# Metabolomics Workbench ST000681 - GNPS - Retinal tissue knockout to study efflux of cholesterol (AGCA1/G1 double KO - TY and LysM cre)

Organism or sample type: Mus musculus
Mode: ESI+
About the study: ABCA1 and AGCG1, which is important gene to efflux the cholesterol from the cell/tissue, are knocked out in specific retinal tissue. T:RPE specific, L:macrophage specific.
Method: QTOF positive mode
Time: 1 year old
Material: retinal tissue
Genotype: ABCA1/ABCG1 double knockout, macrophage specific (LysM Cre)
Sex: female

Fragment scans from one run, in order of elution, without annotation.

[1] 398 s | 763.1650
++++ [50-100%]: 184.0745
+++ [20-50%]: 761.5869; 185.0775
++ [5-20%]: 186.0790
+ [0-5%]: 125.0014; 761.1541; 187.0816

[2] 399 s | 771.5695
++++ [50-100%]: 763.5889
+++ [20-50%]: 767.5490; 762.5895; 626.5230
++ [5-20%]: 760.5875; 184.0738; 630.5433
+ [0-5%]: 761.5833; 185.0767; 599.5036; 186.0786; 625.5239; 628.5392; 723.4883; 582.5477; 629.5330

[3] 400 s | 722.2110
++++ [50-100%]: 700.5281; 337.2747
+++ [20-50%]: 364.2611
++ [5-20%]: 559.5073; 551.5027; 692.5226
+ [0-5%]: 266.2855; 279.2720; 460.2802; 682.5184; 438.3018; 263.2376; 306.2842; 313.2756; 388.2664

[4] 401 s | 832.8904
++++ [50-100%]: 786.5999
+++ [20-50%]: 184.0745
+ [0-5%]: 504.3475; 522.3607; 603.5316; 649.5070

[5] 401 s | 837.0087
++++ [50-100%]: 184.0744
+++ [20-50%]: 786.6002; 185.0775
++ [5-20%]: 186.0790; 832.5740
+ [0-5%]: 833.9299; 125.0011; 651.5360; 652.5386

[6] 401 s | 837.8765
++++ [50-100%]: 184.0742
+++ [20-50%]: 185.0771
++ [5-20%]: 186.0790; 834.9347; 652.5338
+ [0-5%]: 125.0004

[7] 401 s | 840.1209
++++ [50-100%]: 837.6119
+++ [20-50%]: 184.0745
++ [5-20%]: 655.5657; 185.0781
+ [0-5%]: 186.0800; 836.6052

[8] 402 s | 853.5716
++++ [50-100%]: 837.6100
+++ [20-50%]: 655.5648
++ [5-20%]: 840.5786
+ [0-5%]: 184.0746; 836.6054; 839.6172; 185.0785

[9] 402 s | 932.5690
++++ [50-100%]: 856.5831
+++ [20-50%]: 797.5082; 673.5164
++ [5-20%]: 932.5635
+ [0-5%]: 651.5319

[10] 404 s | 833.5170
++++ [50-100%]: 776.5607; 774.5110; 650.5190; 635.5401
++ [5-20%]: 387.2888; 184.0744; 810.5997; 649.5153; 773.5079; 390.2780; 628.5364
+ [0-5%]: 466.2724; 146.9823; 830.9299

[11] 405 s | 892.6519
++++ [50-100%]: 834.5985; 833.5852
+++ [20-50%]: 892.6490
++ [5-20%]: 774.5047; 184.0737; 650.5170
+ [0-5%]: 832.5759; 649.5160; 773.5123; 856.5759; 810.5936; 776.5586; 832.5048

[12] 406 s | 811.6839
++++ [50-100%]: 184.0742
+++ [20-50%]: 185.0764
++ [5-20%]: 809.0168; 125.0013
+ [0-5%]: 184.9628; 524.3728; 525.3749; 184.8576; 86.0992; 527.3316; 526.3290; 506.3574

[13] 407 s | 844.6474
++++ [50-100%]: 786.5990; 820.5931; 811.6042; 651.5349
+++ [20-50%]: 844.6371; 184.0741; 818.6058
++ [5-20%]: 760.5829; 703.5633
+ [0-5%]: 677.5580; 762.5878; 170.0589; 679.5722; 185.0819; 679.5464

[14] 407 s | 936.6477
++++ [50-100%]: 936.6461; 810.6002
++ [5-20%]: 184.0741; 868.6495; 860.6131; 727.5640
+ [0-5%]: 786.5975; 793.5542; 919.5025; 820.5951; 811.6041; 652.5396; 651.5341; 933.6540

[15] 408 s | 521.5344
++++ [50-100%]: 265.2711; 264.2670
++ [5-20%]: 283.2827; 503.4971; 282.2779; 252.2691; 253.2712
+ [0-5%]: 491.4937; 256.2663; 257.2664; 237.2429

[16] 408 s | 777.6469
++++ [50-100%]: 774.5959; 777.6409
+++ [20-50%]: 184.0735
++ [5-20%]: 719.5753; 521.5119
+ [0-5%]: 636.5450; 383.2585; 388.2931; 560.4981; 390.2782; 387.2910; 774.5121; 651.5290; 385.2770; 392.2937; 265.2741; 362.2773

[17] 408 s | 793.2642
++++ [50-100%]: 652.5349; 651.5312
++ [5-20%]: 654.0102; 654.4031; 654.2172; 653.6074; 654.5954; 650.4609; 341.3049
+ [0-5%]: 342.3087; 791.0284; 355.2824; 386.2770; 354.2785; 385.2740; 777.6398; 774.5961; 267.2689

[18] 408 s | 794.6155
++++ [50-100%]: 653.5388; 652.5367
+++ [20-50%]: 651.5328
++ [5-20%]: 655.2138
+ [0-5%]: 342.3094; 792.0272; 341.3063; 355.2837; 655.6009; 655.0128; 386.2777; 654.6097; 343.3127; 354.2798; 356.2869; 385.2737; 387.2806; 267.2692

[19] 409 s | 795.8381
++++ [50-100%]: 654.5422; 653.5406
+++ [20-50%]: 652.5366
++ [5-20%]: 651.5348
+ [0-5%]: 342.3083; 341.3057

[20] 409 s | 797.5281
++++ [50-100%]: 654.5446; 795.5624
+++ [20-50%]: 653.5389; 652.5314
++ [5-20%]: 656.5482
+ [0-5%]: 655.5444; 628.5344; 608.5666; 651.5346

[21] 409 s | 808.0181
++++ [50-100%]: 654.5385; 797.5698
+++ [20-50%]: 795.5596; 656.5482; 653.5396; 652.5338
++ [5-20%]: 655.5466; 628.5375; 184.0729; 608.5649
+ [0-5%]: 651.5372; 749.5085; 607.5577; 796.5923; 627.5300; 342.3071

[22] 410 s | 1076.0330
++++ [50-100%]: 815.5389
++ [5-20%]: 674.5150; 772.4944; 520.5084
+ [0-5%]: 538.5177; 652.5339; 808.5818; 1076.0259; 797.5710; 654.5429; 184.0723; 630.5524; 673.5288

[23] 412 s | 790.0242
++++ [50-100%]: 744.5911; 603.5358; 184.0743
+++ [20-50%]: 649.5160
++ [5-20%]: 605.5490; 747.4918; 504.3456
+ [0-5%]: 734.5682; 627.5416; 480.3465; 164.0091; 125.0012; 265.2543; 185.0761

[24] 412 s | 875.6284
++++ [50-100%]: 790.5362
+++ [20-50%]: 651.5325
++ [5-20%]: 649.5146; 744.5907; 875.6235; 747.4949; 605.5483; 789.6076; 603.5356
+ [0-5%]: 774.5436; 184.0749; 734.5733; 627.5343; 341.3041; 225.0998

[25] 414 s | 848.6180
++++ [50-100%]: 848.6124
++ [5-20%]: 184.0736; 814.6171
+ [0-5%]: 720.5869; 673.5133; 814.5071; 629.5463; 771.4937; 845.9099; 766.5679

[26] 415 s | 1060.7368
++++ [50-100%]: 848.6144; 1060.7318
+++ [20-50%]: 886.6281
++ [5-20%]: 184.0738
+ [0-5%]: 744.5787; 627.5345

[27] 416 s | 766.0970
++++ [50-100%]: 738.5451
+++ [20-50%]: 361.2737; 730.5409; 378.2774
++ [5-20%]: 707.4932; 597.5269; 627.5308; 385.2755
+ [0-5%]: 625.5170; 484.2816; 546.5178; 695.4973; 146.9825; 293.2845; 713.5152; 583.5035; 280.3027; 203.1772

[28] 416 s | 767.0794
++++ [50-100%]: 738.5433
+++ [20-50%]: 707.4961; 361.2738
++ [5-20%]: 730.5394; 627.5361; 378.2795; 708.5000; 625.5206; 597.5258; 385.2747; 146.9812
+ [0-5%]: 561.5262; 583.4984; 695.4980; 279.2721; 546.5364; 713.5322; 626.5277

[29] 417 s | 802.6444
++++ [50-100%]: 790.5369; 744.5886
+++ [20-50%]: 649.5165
++ [5-20%]: 184.0743; 776.5845; 747.4910; 627.5328; 413.3061; 790.6320; 734.5698; 605.5454
+ [0-5%]: 390.2765; 661.5506; 164.0099; 219.1756; 667.5269

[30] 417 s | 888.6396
++++ [50-100%]: 744.5917; 802.5959
+++ [20-50%]: 790.5364; 888.6428; 184.0738
++ [5-20%]: 413.3070; 649.5161; 776.5922; 747.4958
+ [0-5%]: 627.5334; 390.2756; 790.6390; 734.5697; 661.5601; 605.5638; 504.3510
